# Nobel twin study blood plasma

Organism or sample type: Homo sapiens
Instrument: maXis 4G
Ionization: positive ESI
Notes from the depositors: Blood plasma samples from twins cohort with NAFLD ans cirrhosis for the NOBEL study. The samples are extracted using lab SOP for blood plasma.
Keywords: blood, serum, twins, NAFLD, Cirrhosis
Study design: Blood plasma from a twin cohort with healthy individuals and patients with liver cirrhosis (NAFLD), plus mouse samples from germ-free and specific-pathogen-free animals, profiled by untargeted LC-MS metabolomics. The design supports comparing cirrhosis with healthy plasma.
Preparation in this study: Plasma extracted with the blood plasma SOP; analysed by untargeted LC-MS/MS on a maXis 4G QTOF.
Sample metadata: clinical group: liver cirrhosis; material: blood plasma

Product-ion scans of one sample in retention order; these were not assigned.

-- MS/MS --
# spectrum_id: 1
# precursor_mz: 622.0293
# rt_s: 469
104.1070; 3.5
127.0087; 2.7
166.0584; 3.7
184.0726; 4.0
187.0237; 2.4
210.9205; 3.5
214.0510; 2.6
229.9230; 4.7
245.9407; 2.8
246.9219; 3.6
287.9461; 3.0
289.9433; 2.9
309.9531; 3.5
330.9483; 3.0
331.9595; 3.5
351.9528; 3.1
365.3085; 3.0
415.9789; 4.5
477.9829; 5.7
540.0085; 11.1
587.4146; 2.8
622.0303; 100.0

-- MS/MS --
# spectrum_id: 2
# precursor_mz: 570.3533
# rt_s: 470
86.0977; 10.5
104.1066; 15.5
124.0410; 4.3
124.9995; 4.2
146.9848; 10.7
170.9977; 5.5
184.0726; 16.3
189.0744; 5.1
221.1527; 4.0
271.0169; 4.0
291.2354; 4.0
292.7657; 4.3
306.9359; 4.2
340.1670; 4.4
375.1699; 4.6
384.2769; 4.7
509.0075; 5.1
511.2849; 41.7
512.2875; 11.7
526.2545; 4.8
567.3611; 5.2
570.3588; 100.0

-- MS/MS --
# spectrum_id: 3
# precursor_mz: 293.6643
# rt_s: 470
97.1018; 71.2
98.9745; 45.5
104.1053; 90.9
124.9885; 48.5
125.0064; 57.6
125.9832; 78.8
136.9325; 53.0
166.0635; 51.5
180.9607; 100.0
184.0754; 90.9
190.0650; 72.7
191.0245; 37.9
196.9335; 50.0
203.1504; 51.5
213.1067; 56.1
216.9816; 39.4
228.9713; 48.5
240.0589; 54.5
263.1418; 53.0
271.1155; 42.4
277.2446; 54.5
278.2195; 53.0

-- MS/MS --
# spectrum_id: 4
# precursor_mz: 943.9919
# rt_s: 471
102.0560; 7.8
130.1076; 8.5
136.0878; 8.5
160.0923; 10.8
186.0787; 10.6
199.0726; 7.8
212.1382; 8.0
261.8526; 11.8
300.7656; 8.0
304.1234; 8.2
323.6987; 7.8
343.1146; 7.8
378.8586; 8.0
447.1402; 8.0
488.8879; 9.2
509.2495; 8.0
510.3516; 11.5
529.2770; 8.2
633.9553; 12.5
771.0463; 9.2
941.9483; 13.2
943.9885; 100.0

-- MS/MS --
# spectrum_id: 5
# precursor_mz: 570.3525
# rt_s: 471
104.1074; 17.0
131.0863; 13.9
140.0677; 19.6
142.1258; 20.4
149.0260; 30.0
184.0722; 31.7
256.1753; 20.0
278.9995; 21.3
290.9562; 14.8
291.1821; 14.8
301.1480; 36.5
368.1969; 17.0
380.2700; 34.4
395.2093; 14.3
433.2450; 14.8
451.1812; 15.2
469.7840; 19.6
478.3384; 15.2
528.5172; 16.5
555.3214; 23.0
567.4147; 14.3
570.3452; 100.0

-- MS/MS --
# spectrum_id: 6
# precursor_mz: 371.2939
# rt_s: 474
75.0224; 50.7
95.0169; 52.2
95.0875; 52.2
115.0710; 56.5
129.0503; 66.7
135.1207; 59.4
166.1553; 78.2
199.1495; 58.0
201.1663; 65.2
207.1310; 63.7
209.1488; 52.2
211.1443; 65.2
215.1825; 50.7
221.1554; 78.2
226.1389; 59.4
243.2000; 66.7
261.1814; 52.2
283.2080; 100.0
322.2586; 71.0
324.3295; 73.9
339.2683; 79.7
357.2991; 88.4

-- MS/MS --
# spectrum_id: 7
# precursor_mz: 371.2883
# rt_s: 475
95.0146; 67.2
113.1359; 57.8
125.0282; 48.4
134.1095; 62.5
142.9885; 51.5
145.0493; 78.1
160.8855; 75.0
161.1362; 100.0
191.1856; 50.0
225.1570; 70.3
249.1604; 54.7
267.0007; 50.0
267.9405; 53.1
277.2121; 64.0
293.2312; 50.0
315.1624; 60.9
324.2208; 85.9
325.3078; 67.2
347.6782; 79.7
355.0704; 64.0
369.2363; 54.7
369.2846; 85.9

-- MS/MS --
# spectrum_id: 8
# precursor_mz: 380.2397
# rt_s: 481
160.1239; 91.9
161.0874; 57.1
184.1668; 26.5
192.9139; 42.9
193.0834; 42.9
221.0511; 40.8
240.0974; 71.4
268.1182; 42.9
272.1455; 75.6
279.1371; 63.3
306.0515; 79.6
311.1075; 100.0
329.2465; 47.0
339.1835; 77.6
345.2796; 63.3
349.2144; 42.9
363.3109; 83.7
371.3191; 77.6
375.8246; 71.4

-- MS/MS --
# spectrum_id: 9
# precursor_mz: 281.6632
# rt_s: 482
81.0689; 13.6
86.0951; 21.7
101.0620; 13.2
112.9957; 14.7
123.1130; 14.0
124.9995; 67.8
135.9265; 13.6
154.9462; 31.8
162.9405; 17.8
183.0331; 14.0
184.0727; 100.0
193.0383; 16.7
210.9689; 24.4
220.9764; 14.0
235.1301; 18.2
240.0993; 99.2
241.1011; 27.9
243.1254; 13.6
258.0439; 26.4
263.1573; 14.3
270.1288; 29.1
275.1219; 14.3

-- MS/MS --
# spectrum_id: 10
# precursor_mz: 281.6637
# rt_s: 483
85.0252; 8.3
85.1011; 15.4
98.0618; 9.2
113.0935; 9.2
121.0252; 9.2
121.0995; 11.3
135.9215; 15.4
136.9325; 23.6
154.9431; 19.2
165.0320; 9.9
181.0282; 10.6
183.0303; 8.5
184.0733; 61.7
190.1652; 9.7
190.9620; 10.9
238.7351; 11.6
240.1000; 100.0
241.1001; 11.8
249.1125; 9.5
265.2582; 13.2
269.1652; 14.7
271.1586; 9.9

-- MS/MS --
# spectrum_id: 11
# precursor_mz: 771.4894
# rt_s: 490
104.1076; 14.3
184.0735; 98.8
231.8513; 6.6
268.0404; 6.4
317.0707; 8.2
322.8355; 7.3
329.6647; 6.4
437.1907; 6.4
451.2010; 7.0
528.5615; 7.1
543.2495; 6.1
598.2949; 6.3
640.8898; 6.3
661.9515; 6.3
707.9733; 7.5
730.3408; 7.0
761.6030; 6.1
767.8057; 6.1
768.4571; 7.0
768.5764; 11.7
769.5875; 15.5
771.4877; 100.0

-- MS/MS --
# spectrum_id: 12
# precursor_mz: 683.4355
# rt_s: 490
86.0952; 7.8
104.1245; 6.7
163.0150; 6.5
210.9792; 9.1
211.0899; 6.9
232.9300; 7.8
240.1010; 6.5
246.1019; 6.9
247.0852; 8.0
266.2598; 7.3
375.2934; 7.3
427.2313; 6.5
474.8394; 6.5
487.2774; 9.1
546.3507; 8.3
548.2593; 6.7
597.3137; 8.3
598.3323; 7.2
639.2719; 9.3
647.3077; 6.5
681.3443; 7.5
683.4308; 100.0

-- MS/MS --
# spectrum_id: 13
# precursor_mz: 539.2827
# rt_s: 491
104.1066; 100.0
105.1126; 12.8
162.9486; 26.2
163.0164; 17.4
165.0903; 20.7
180.9568; 24.0
183.1015; 13.0
184.0760; 22.2
192.9575; 16.1
210.9674; 15.4
240.0969; 20.3
254.9988; 11.7
278.9372; 16.5
342.3116; 13.2
477.2307; 18.7
489.2889; 11.9
498.5009; 11.7
506.3527; 50.7
513.8126; 17.2
524.3801; 17.8
536.3719; 16.3
539.2790; 35.5

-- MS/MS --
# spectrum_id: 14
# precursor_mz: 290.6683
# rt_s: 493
93.0690; 50.0
104.1066; 95.3
112.9925; 40.6
124.9964; 56.2
158.0403; 75.0
162.9479; 37.5
165.0840; 50.0
181.0839; 65.6
184.0708; 71.9
191.0489; 71.9
192.9564; 37.5
220.1234; 57.8
231.1311; 57.8
236.9952; 43.8
240.0957; 54.7
241.9773; 50.0
252.1165; 62.5
254.9951; 100.0
258.0406; 42.2
281.7563; 70.3
282.1630; 50.0
284.0320; 39.1

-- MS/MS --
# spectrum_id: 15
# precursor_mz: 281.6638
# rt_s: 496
81.0705; 76.2
85.1013; 100.0
97.0656; 95.1
112.9036; 50.5
112.9922; 57.4
125.1315; 55.5
129.0927; 34.6
135.1162; 64.4
136.9301; 33.7
137.1359; 53.5
139.0291; 51.5
156.0547; 59.4
184.0694; 82.2
198.9723; 33.7
218.2058; 51.5
229.9873; 51.5
241.2177; 36.6
243.1543; 35.6
245.2303; 35.6
261.1335; 45.6
265.2542; 59.4
265.2687; 63.4

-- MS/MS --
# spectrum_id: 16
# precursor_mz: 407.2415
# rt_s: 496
95.0511; 3.4
125.0011; 3.7
149.0973; 5.4
168.1090; 5.9
182.1005; 3.9
184.0700; 6.2
235.0942; 6.1
245.1502; 3.5
291.1402; 3.9
291.8215; 3.6
295.1110; 6.7
312.9483; 4.2
319.1935; 3.6
347.1801; 4.7
347.2238; 17.5
362.3108; 4.2
372.3078; 3.8
384.2733; 5.3
398.3536; 3.8
405.2534; 6.0
405.3020; 5.1
407.2421; 100.0

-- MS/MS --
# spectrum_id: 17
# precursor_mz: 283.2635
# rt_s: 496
85.1018; 94.0
97.0668; 100.0
104.1087; 45.8
111.1192; 78.3
113.1319; 66.3
115.0761; 59.0
115.9891; 55.4
130.8885; 55.4
131.0004; 45.8
135.1181; 53.0
139.1107; 84.3
149.1331; 59.0
153.1264; 60.3
162.0981; 61.4
167.1426; 67.5
167.1814; 57.8
184.0741; 71.1
226.1904; 54.2
247.2448; 63.9
254.7515; 62.6
265.2257; 55.4
270.1657; 45.8

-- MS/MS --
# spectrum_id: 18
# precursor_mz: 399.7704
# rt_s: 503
125.0614; 39.1
134.1091; 45.7
149.1343; 67.6
184.0726; 92.4
209.1132; 33.3
271.1245; 36.2
313.2137; 48.6
314.2112; 36.2
321.2109; 69.5
339.2169; 92.4
355.0960; 35.2
357.2302; 53.3
363.3304; 35.2
365.0829; 35.2
371.2665; 78.1
374.8092; 34.3
377.2647; 45.7
379.2849; 52.4
379.3145; 55.2
380.2661; 37.1
394.1992; 34.3
399.7739; 100.0

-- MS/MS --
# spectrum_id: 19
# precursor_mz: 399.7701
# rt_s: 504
81.0670; 26.5
95.0850; 27.3
145.9525; 30.3
147.0290; 27.3
184.0737; 69.7
187.1477; 27.3
201.0908; 27.3
201.9092; 28.0
209.1095; 60.6
213.2389; 37.1
243.1562; 32.6
245.2243; 33.3
321.2104; 38.6
322.2126; 59.1
331.2147; 34.8
339.2207; 100.0
341.0518; 36.4
357.2387; 44.7
385.3220; 38.6
387.3648; 38.6
389.1030; 35.6
397.2488; 37.1

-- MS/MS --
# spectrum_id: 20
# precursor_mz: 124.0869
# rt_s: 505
122.0245; 9.1
124.0871; 100.0

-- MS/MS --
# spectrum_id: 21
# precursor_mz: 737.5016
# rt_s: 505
124.9977; 17.4
137.8947; 6.1
149.0973; 7.1
184.0341; 17.0
184.0780; 68.7
201.1342; 6.5
215.1108; 6.5
247.0774; 8.9
254.9916; 6.1
278.0260; 7.7
295.1360; 8.9
303.1188; 6.3
311.8600; 6.5
355.0320; 6.3
365.3073; 9.7
424.1982; 9.5
431.0007; 9.5
445.1977; 8.5
523.7814; 7.1
734.5715; 36.2
735.5662; 23.2
737.5048; 100.0

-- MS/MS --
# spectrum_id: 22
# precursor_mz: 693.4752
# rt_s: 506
156.1510; 8.7
157.0436; 8.2
184.0739; 17.5
255.8995; 6.6
272.9955; 7.2
322.1017; 6.1
345.0596; 7.4
369.1515; 5.9
390.1587; 6.8
397.2635; 8.2
423.2298; 6.8
446.2260; 6.3
467.2123; 6.3
530.1976; 6.1
548.3516; 7.2
560.7402; 7.8
593.2078; 10.8
627.7858; 6.5
661.2318; 6.1
678.4497; 6.3
691.4333; 11.6
693.4768; 100.0

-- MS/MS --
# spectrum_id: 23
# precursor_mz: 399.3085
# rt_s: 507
124.9992; 22.9
125.1323; 9.2
127.0575; 9.2
151.1541; 10.2
184.0676; 16.2
187.1427; 10.2
241.0848; 9.7
255.1104; 10.2
260.7415; 12.7
294.1443; 10.2
305.0690; 10.0
313.2087; 15.7
317.1774; 19.9
339.2226; 37.2
349.2646; 10.5
357.2355; 11.0
358.0548; 9.5
365.0959; 9.5
379.2466; 9.5
380.7708; 9.2
397.7844; 10.0
399.3142; 100.0

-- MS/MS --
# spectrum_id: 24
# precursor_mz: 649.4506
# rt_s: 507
82.9457; 2.8
153.0546; 3.7
184.0764; 5.8
185.0840; 2.6
204.1815; 3.7
223.2182; 3.0
239.0219; 2.9
274.0446; 3.2
309.9951; 2.9
337.2052; 2.7
352.1532; 2.8
367.2625; 3.0
368.9919; 2.8
384.2858; 2.8
392.1579; 3.7
465.2620; 3.3
465.3051; 2.8
535.7916; 2.6
555.0717; 2.6
646.4014; 2.6
646.4900; 4.5
649.4514; 100.0

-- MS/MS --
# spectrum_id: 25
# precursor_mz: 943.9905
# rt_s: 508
162.9443; 10.3
163.0136; 10.6
181.0254; 11.5
184.0730; 27.5
233.1810; 12.4
246.9151; 10.9
324.1597; 15.1
360.3265; 11.2
419.2007; 13.3
546.3463; 10.9
549.1379; 10.0
557.9722; 13.0
590.2939; 10.3
593.2607; 10.6
647.2304; 11.2
792.4922; 10.0
818.7292; 11.2
822.7579; 10.9
829.5416; 14.2
829.9395; 13.6
932.5356; 10.3
943.9890; 100.0

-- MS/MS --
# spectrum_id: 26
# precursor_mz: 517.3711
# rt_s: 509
120.9727; 2.2
164.1540; 2.4
184.0757; 4.0
195.0963; 1.9
221.0749; 2.0
257.1454; 2.2
291.1301; 2.7
319.9304; 1.9
336.1669; 2.0
421.1165; 2.0
452.2300; 2.0
455.3082; 2.1
480.3721; 2.0
481.2815; 2.0
485.7470; 1.8
488.2386; 2.1
498.2928; 2.2
498.4814; 2.4
514.3619; 3.4
514.4296; 2.1
515.3597; 3.1
517.3717; 100.0

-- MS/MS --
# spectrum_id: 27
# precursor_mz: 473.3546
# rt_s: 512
82.9444; 4.4
87.0447; 4.7
91.0511; 4.0
105.0713; 4.0
119.0849; 4.1
175.1122; 5.0
184.0761; 4.6
189.1693; 4.2
196.8712; 4.4
239.1286; 6.0
241.1559; 4.1
297.1415; 4.7
311.1870; 4.6
316.1949; 4.1
319.2090; 5.8
329.1378; 4.4
345.2453; 6.7
392.4672; 6.6
422.7694; 5.6
439.3575; 4.4
455.3509; 7.2
473.3496; 100.0

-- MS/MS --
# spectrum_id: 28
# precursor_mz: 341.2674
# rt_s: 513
83.0830; 11.2
87.0397; 9.0
91.0545; 8.3
93.0717; 9.3
101.0601; 8.1
117.0710; 8.8
121.0649; 7.1
184.0037; 8.6
184.0757; 10.5
189.1187; 12.5
232.0543; 11.5
281.2900; 13.5
284.1494; 11.0
288.1417; 11.5
298.2580; 9.0
299.9067; 8.3
300.9809; 10.3
305.2904; 10.0
313.0765; 8.8
323.2386; 7.3
339.2933; 7.8
341.2723; 100.0

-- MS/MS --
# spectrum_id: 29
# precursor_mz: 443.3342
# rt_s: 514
121.1022; 7.2
147.1143; 7.0
160.0586; 7.0
165.0946; 7.2
184.0738; 6.8
213.0520; 7.4
227.1858; 7.6
245.0458; 9.0
253.2129; 10.1
359.2522; 11.9
368.1549; 7.4
371.0449; 8.1
385.1831; 8.6
387.3300; 9.9
391.2032; 7.6
401.2436; 9.2
405.3311; 10.6
406.3467; 7.0
411.6815; 7.0
423.3475; 8.5
429.1534; 8.8
443.3344; 100.0

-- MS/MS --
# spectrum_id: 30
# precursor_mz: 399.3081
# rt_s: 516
86.0952; 16.0
109.1025; 7.0
124.9999; 10.4
127.1055; 6.4
163.0119; 12.5
184.0732; 5.3
195.1143; 6.2
201.0266; 7.2
230.0691; 5.8
237.1187; 5.8
243.2036; 5.6
313.2219; 8.1
319.2052; 7.9
333.2352; 7.5
337.2091; 5.3
339.2323; 13.4
343.6908; 7.5
357.2244; 15.1
357.2868; 5.6
377.0834; 8.4
397.2686; 15.9
399.3089; 100.0

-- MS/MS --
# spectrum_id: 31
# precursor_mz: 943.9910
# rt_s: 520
99.0818; 13.4
118.0919; 12.7
136.9308; 12.7
149.0199; 13.7
172.9920; 12.4
341.3860; 17.2
456.0742; 17.9
464.2134; 14.8
544.9348; 15.5
556.3663; 13.7
560.3970; 12.7
565.6948; 15.1
631.2874; 13.4
641.4460; 12.0
643.5543; 19.9
717.4454; 12.0
735.6489; 12.0
753.3516; 15.8
779.5629; 12.7
825.3492; 12.7
882.4982; 13.7
943.9874; 100.0

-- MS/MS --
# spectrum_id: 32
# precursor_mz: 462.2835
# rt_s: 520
97.1013; 8.9
98.1043; 8.6
143.1076; 6.8
147.1270; 12.1
155.0863; 7.4
181.1209; 11.6
207.1352; 7.9
208.1324; 13.9
223.1525; 7.4
226.1539; 8.6
248.1041; 6.8
281.1964; 7.7
286.2292; 8.8
290.1343; 7.7
350.1562; 13.0
399.7713; 7.9
416.2214; 7.0
443.3116; 8.6
445.3312; 13.0
447.3415; 14.9
459.3089; 7.0
462.2841; 100.0

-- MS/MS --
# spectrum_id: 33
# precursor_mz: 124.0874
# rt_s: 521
114.9701; 6.6
124.0860; 100.0

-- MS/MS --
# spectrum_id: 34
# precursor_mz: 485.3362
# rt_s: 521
83.0860; 31.4
153.1177; 38.6
186.1277; 73.6
203.1401; 30.7
263.1734; 33.6
289.2550; 45.7
291.2286; 44.3
293.2136; 40.7
297.1960; 34.3
339.2247; 31.4
373.2527; 32.9
389.2488; 100.0
390.2378; 32.2
423.2820; 36.4
447.3613; 31.4
449.2340; 35.7
449.2771; 33.6
449.3621; 65.7
465.3603; 44.3
482.3661; 45.7
482.7643; 41.4
483.3013; 43.6

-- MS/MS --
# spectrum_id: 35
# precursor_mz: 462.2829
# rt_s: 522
94.0711; 7.4
125.0950; 8.0
131.0820; 16.0
131.1623; 7.8
140.0711; 7.4
160.1264; 11.0
169.0982; 8.6
181.1230; 8.2
205.1542; 12.7
209.1348; 15.6
213.0587; 8.4
226.1459; 15.6
238.7981; 8.0
311.2409; 9.3
343.2658; 8.0
389.3396; 9.5
402.2526; 12.4
423.2106; 8.0
427.8907; 7.6
445.3531; 12.2
460.3436; 9.5
462.2796; 100.0

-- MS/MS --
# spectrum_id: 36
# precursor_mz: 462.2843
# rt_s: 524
95.0882; 11.7
133.0997; 13.0
149.0439; 10.5
181.1240; 25.8
191.1417; 11.5
205.1230; 15.1
205.1617; 14.5
224.1739; 10.2
225.1586; 10.5
265.2094; 10.2
276.9324; 13.5
303.2345; 17.1
346.4114; 12.8
400.3380; 11.7
409.3127; 11.2
423.2122; 11.7
446.3354; 12.0
447.3453; 27.8
448.3564; 14.0
460.2351; 12.8
460.3120; 14.0
462.2823; 100.0

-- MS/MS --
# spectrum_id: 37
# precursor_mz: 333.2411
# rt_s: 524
79.0234; 3.8
85.1031; 4.5
123.0846; 4.3
128.1491; 10.1
149.0950; 5.1
151.0999; 12.8
169.0903; 5.3
173.0704; 3.0
187.9863; 3.5
214.8827; 4.2
242.1265; 4.5
246.1150; 5.4
246.9499; 3.8
247.0037; 4.3
266.9333; 5.7
268.9138; 2.9
293.1679; 3.5
294.1134; 3.5
317.2075; 3.6
331.0619; 2.9
331.3032; 3.6
333.2396; 100.0

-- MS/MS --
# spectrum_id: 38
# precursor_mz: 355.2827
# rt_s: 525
112.0659; 3.6
155.1056; 6.0
182.1166; 5.6
184.0741; 11.9
186.1178; 5.1
200.1321; 6.6
202.1056; 3.6
223.0111; 3.8
230.1448; 6.4
232.1438; 5.0
239.9533; 4.6
251.1250; 3.9
266.1495; 4.4
266.2700; 3.7
271.2390; 3.8
291.2600; 3.8
331.1113; 5.0
331.3011; 6.4
331.8694; 3.6
333.3097; 3.6
353.2535; 4.2
355.2809; 100.0

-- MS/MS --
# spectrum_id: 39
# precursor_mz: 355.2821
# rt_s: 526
93.0398; 6.1
97.0676; 5.7
109.1019; 6.1
124.0898; 5.1
125.1317; 5.7
145.1035; 4.9
148.9744; 5.2
152.0827; 5.7
184.0751; 16.7
203.0931; 5.4
229.0642; 8.6
264.2672; 5.2
265.2713; 7.0
313.2918; 4.8
317.1462; 4.6
319.2244; 5.2
320.2998; 5.8
326.2462; 5.5
327.2006; 6.0
331.1866; 6.4
353.2120; 10.1
355.2833; 100.0

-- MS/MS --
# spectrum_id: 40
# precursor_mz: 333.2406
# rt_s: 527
77.0043; 10.6
89.0607; 9.0
111.1151; 7.7
121.0106; 10.3
150.0644; 11.7
171.0924; 6.6
173.0143; 10.1
184.1738; 8.5
185.0820; 8.0
208.1261; 6.9
287.7903; 9.3
299.2723; 8.5
305.2795; 7.4
308.9066; 7.4
313.0746; 7.4
317.2413; 9.0
319.2765; 9.8
320.2157; 9.3
331.1976; 6.9
331.2162; 7.7
331.2989; 10.3
333.2403; 100.0

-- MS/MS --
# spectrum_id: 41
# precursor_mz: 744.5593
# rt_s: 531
84.0813; 2.4
124.9995; 8.5
183.8541; 2.2
184.0728; 100.0
185.0797; 11.0
288.8672; 2.6
387.9616; 2.5
397.2314; 2.0
443.2216; 2.0
463.2595; 2.1
722.2980; 2.0
742.5694; 2.0

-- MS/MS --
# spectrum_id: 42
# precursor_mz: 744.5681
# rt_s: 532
124.9983; 4.8
167.0394; 2.0
184.0203; 2.6
184.0739; 100.0
185.0804; 6.9
201.0981; 3.1
298.0146; 2.3
344.1194; 2.1
386.7866; 2.2
410.1877; 2.5
491.0944; 2.0
506.2773; 2.1
664.1219; 2.1
742.5703; 2.9
744.5741; 16.5

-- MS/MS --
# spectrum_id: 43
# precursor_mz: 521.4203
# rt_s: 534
95.0882; 16.1
119.0883; 21.6
137.0944; 15.9
139.1130; 14.1
141.1243; 15.4
184.0727; 28.9
189.1665; 12.8
207.1812; 11.7
230.1669; 12.8
277.2156; 11.5
279.2252; 12.2
347.2900; 26.6
428.3246; 11.5
468.3523; 15.1
476.3877; 12.2
478.3347; 12.8
503.4249; 11.7
504.4058; 12.0
516.5054; 13.0
518.3123; 11.5
519.3655; 30.0
521.4232; 100.0

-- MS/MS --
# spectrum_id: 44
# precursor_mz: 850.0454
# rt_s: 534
81.0668; 5.1
123.0543; 4.5
124.9992; 7.5
181.0217; 4.2
184.0750; 45.7
212.9135; 7.1
228.9323; 4.5
249.0724; 4.8
267.0032; 4.9
278.0887; 4.4
319.9311; 12.4
323.1822; 5.5
500.9788; 4.4
561.4704; 4.7
563.9648; 5.5
577.5157; 4.3
675.9848; 11.8
760.6038; 4.7
808.0031; 100.0
809.0059; 14.3
846.5502; 4.4
850.0368; 22.7

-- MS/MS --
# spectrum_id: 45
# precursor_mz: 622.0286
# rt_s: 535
212.9212; 5.2
227.9318; 2.6
228.9134; 3.2
245.9359; 3.0
246.9184; 5.1
247.9305; 3.1
248.9137; 3.6
269.9387; 4.3
271.9335; 4.2
289.9426; 3.6
329.9567; 3.2
351.9710; 3.9
386.2665; 2.6
392.2447; 2.5
393.9712; 5.5
413.9866; 2.9
475.9959; 2.9
477.9982; 3.1
540.0043; 11.9
558.0089; 4.3
620.3569; 3.2
622.0325; 100.0

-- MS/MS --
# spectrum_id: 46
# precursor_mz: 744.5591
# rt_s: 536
86.0944; 2.7
124.9983; 11.9
184.0745; 100.0
185.0770; 5.5
742.5602; 2.7

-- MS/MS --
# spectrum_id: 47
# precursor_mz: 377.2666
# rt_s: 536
89.0583; 4.0
132.0850; 3.2
133.0794; 4.4
135.0766; 3.1
135.1046; 4.2
143.0805; 3.2
145.0686; 5.4
146.9793; 4.0
159.0427; 5.0
159.1183; 3.0
184.0717; 5.3
194.0900; 3.6
213.1171; 4.0
266.2193; 4.6
274.9590; 5.2
288.2317; 3.1
331.1510; 3.1
337.2040; 3.7
357.8541; 4.0
371.8222; 5.0
375.1946; 5.1
377.2681; 100.0

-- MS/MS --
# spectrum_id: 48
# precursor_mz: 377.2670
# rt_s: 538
102.0908; 10.6
107.0473; 10.6
151.0955; 11.6
157.1017; 14.8
161.0963; 22.8
163.1091; 9.6
166.0650; 9.3
171.1162; 11.9
177.0842; 11.6
179.1069; 10.6
216.0533; 11.3
242.0880; 12.2
250.0846; 11.6
287.1907; 11.3
295.1951; 12.9
312.1079; 12.9
312.3008; 13.5
314.2918; 10.6
334.1760; 12.5
341.2404; 18.7
343.2552; 11.3
377.2647; 100.0

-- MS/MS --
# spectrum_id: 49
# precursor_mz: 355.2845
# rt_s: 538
75.0242; 12.1
83.0881; 26.0
95.0850; 12.8
107.0878; 14.6
109.1000; 34.1
114.0721; 12.1
140.8941; 14.6
147.1152; 14.6
149.1338; 12.8
165.1600; 12.1
184.0737; 63.0
230.1427; 29.3
233.1383; 12.8
239.1815; 15.7
243.2218; 13.5
245.2291; 29.3
263.2389; 38.1
264.2384; 18.7
315.1553; 19.8
331.3091; 28.6
337.2797; 19.8
355.2853; 100.0

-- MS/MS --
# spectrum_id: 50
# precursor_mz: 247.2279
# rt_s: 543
111.9843; 8.6
115.9615; 7.7
124.0871; 100.0
126.0155; 5.4
148.0832; 6.0
165.1115; 5.6
177.0307; 11.6
194.1365; 7.9
205.0563; 4.1
205.1367; 10.5
212.1468; 4.1
221.1302; 7.9
221.1624; 9.0
229.2285; 5.4
230.2171; 5.4

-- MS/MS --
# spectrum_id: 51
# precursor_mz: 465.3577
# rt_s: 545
97.1007; 53.5
133.1009; 57.6
157.1009; 46.5
191.1092; 45.1
253.1957; 38.2
291.2286; 38.9
297.2363; 41.0
331.2663; 57.6
393.3223; 45.1
401.3452; 83.3
402.3544; 53.5
403.3552; 78.4
405.3348; 43.8
411.3308; 70.8
419.3553; 51.4
429.3429; 100.0
430.3287; 59.0
431.3477; 59.7
447.3503; 63.9
448.3494; 94.4
463.1948; 50.0
463.3429; 99.3

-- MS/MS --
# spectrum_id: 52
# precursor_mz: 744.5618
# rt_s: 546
124.9999; 7.2
184.0735; 100.0
185.0782; 10.9
513.3441; 2.0
742.5839; 2.9

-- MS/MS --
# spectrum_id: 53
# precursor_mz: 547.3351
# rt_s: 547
165.0665; 2.1
184.0751; 2.8
263.0460; 41.1
264.0487; 8.1
319.1097; 35.6
320.1136; 10.7
375.1719; 82.1
376.1768; 12.5
377.1784; 3.1
393.1866; 3.0
431.2354; 39.1
432.2403; 8.6
487.2203; 3.0
487.2989; 100.0
488.3012; 42.3
489.3072; 7.3
509.2773; 25.4
510.2805; 5.3

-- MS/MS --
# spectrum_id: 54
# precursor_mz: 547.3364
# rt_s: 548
104.1082; 5.0
184.0741; 2.0
263.0463; 54.7
264.0508; 3.2
317.1754; 2.4
319.1097; 51.3
320.1101; 9.2
375.1724; 100.0
376.1763; 18.9
377.1868; 3.8
431.1896; 2.6
431.2351; 39.1
432.2420; 9.5
487.2992; 86.2
488.3022; 27.7
489.3041; 7.5
505.3128; 2.3
509.2814; 20.1
510.2800; 3.8
529.2715; 2.1
537.0032; 2.2
545.3977; 2.4

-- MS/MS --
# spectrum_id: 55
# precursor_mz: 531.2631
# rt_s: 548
113.0611; 4.0
115.0562; 3.9
179.0647; 4.0
201.1618; 3.8
231.0937; 3.8
263.0477; 8.9
264.0556; 4.9
267.0796; 3.9
319.1064; 11.0
319.1864; 6.0
375.1727; 14.0
392.9739; 5.9
423.7277; 4.3
432.2346; 3.8
452.5091; 3.9
484.4089; 4.7
486.5950; 5.5
487.2975; 17.1
528.3750; 6.6
529.3573; 21.9
529.4033; 6.4
531.2592; 100.0

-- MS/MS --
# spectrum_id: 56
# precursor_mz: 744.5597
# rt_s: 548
124.9982; 7.0
184.0739; 100.0
185.0775; 4.5
744.5602; 24.7

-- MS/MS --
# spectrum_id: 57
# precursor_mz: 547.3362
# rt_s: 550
95.0105; 3.6
104.1085; 5.1
166.0606; 3.3
184.0712; 9.7
263.0459; 50.1
264.0537; 3.1
319.1097; 45.2
320.1133; 13.2
375.0720; 3.1
375.1725; 100.0
376.1774; 15.0
431.2359; 40.0
432.2403; 12.5
487.2371; 3.1
487.2976; 90.8
488.3029; 24.0
489.3009; 11.5
509.2786; 20.9
510.2816; 2.9
528.4888; 3.2
544.3673; 3.5
545.3853; 2.9

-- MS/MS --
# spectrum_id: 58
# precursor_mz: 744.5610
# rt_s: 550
125.0000; 4.6
184.0737; 100.0
185.0764; 6.8
319.1033; 2.4
742.5862; 2.6
744.5622; 23.6

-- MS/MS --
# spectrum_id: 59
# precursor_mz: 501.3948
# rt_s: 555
95.0853; 7.7
117.0703; 7.5
121.0643; 8.4
121.1010; 10.4
123.1144; 7.5
140.0696; 12.2
161.1339; 8.1
163.1146; 7.3
187.1109; 9.1
263.2020; 9.9
277.1767; 11.5
279.2330; 7.3
289.2232; 7.3
405.2892; 7.1
406.2948; 7.1
407.3174; 7.4
465.3743; 12.6
483.3788; 10.7
484.4021; 7.7
485.3892; 7.3
499.3384; 9.1
501.3900; 100.0

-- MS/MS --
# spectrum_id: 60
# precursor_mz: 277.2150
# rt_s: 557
79.0517; 13.0
80.9496; 7.5
115.0600; 8.5
145.0636; 12.1
149.0239; 9.4
157.1019; 13.0
213.9778; 9.1
217.1141; 12.1
219.1022; 10.7
233.0008; 9.1
239.1780; 12.1
277.2120; 100.0

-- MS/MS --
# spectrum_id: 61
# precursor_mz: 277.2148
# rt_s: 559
83.0866; 9.0
93.0618; 9.8
115.0550; 9.8
148.0025; 10.2
156.9607; 12.8
191.0858; 10.5
192.1502; 10.9
199.0971; 14.7
209.1083; 13.9
215.9289; 12.8
221.1071; 11.3
221.1641; 8.3
257.2367; 16.2
263.1658; 12.4
275.2876; 12.4
277.2120; 100.0

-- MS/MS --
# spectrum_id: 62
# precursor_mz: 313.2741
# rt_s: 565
83.0838; 8.3
85.0977; 4.5
135.0867; 5.9
151.0791; 7.3
167.1477; 7.5
175.1471; 6.1
183.0644; 7.3
183.1700; 3.9
187.1335; 6.7
189.1118; 6.3
197.0919; 6.7
221.2280; 5.7
223.1226; 8.7
255.2278; 4.5
275.1376; 9.1
292.2080; 9.1
293.1902; 10.5
311.3078; 6.7
313.2723; 100.0

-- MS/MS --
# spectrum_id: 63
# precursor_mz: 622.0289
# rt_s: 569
86.0981; 2.7
125.0012; 3.2
131.0834; 3.9
165.9418; 3.5
184.0740; 75.1
185.0733; 2.3
245.9368; 2.9
247.9437; 2.9
267.9446; 3.7
287.9457; 5.6
288.9337; 3.2
289.9418; 7.3
305.2462; 2.6
331.9419; 2.8
333.9547; 3.4
367.1937; 3.8
413.9718; 5.0
455.9920; 3.4
477.9861; 10.9
540.0083; 7.7
582.4215; 2.8
622.0305; 100.0
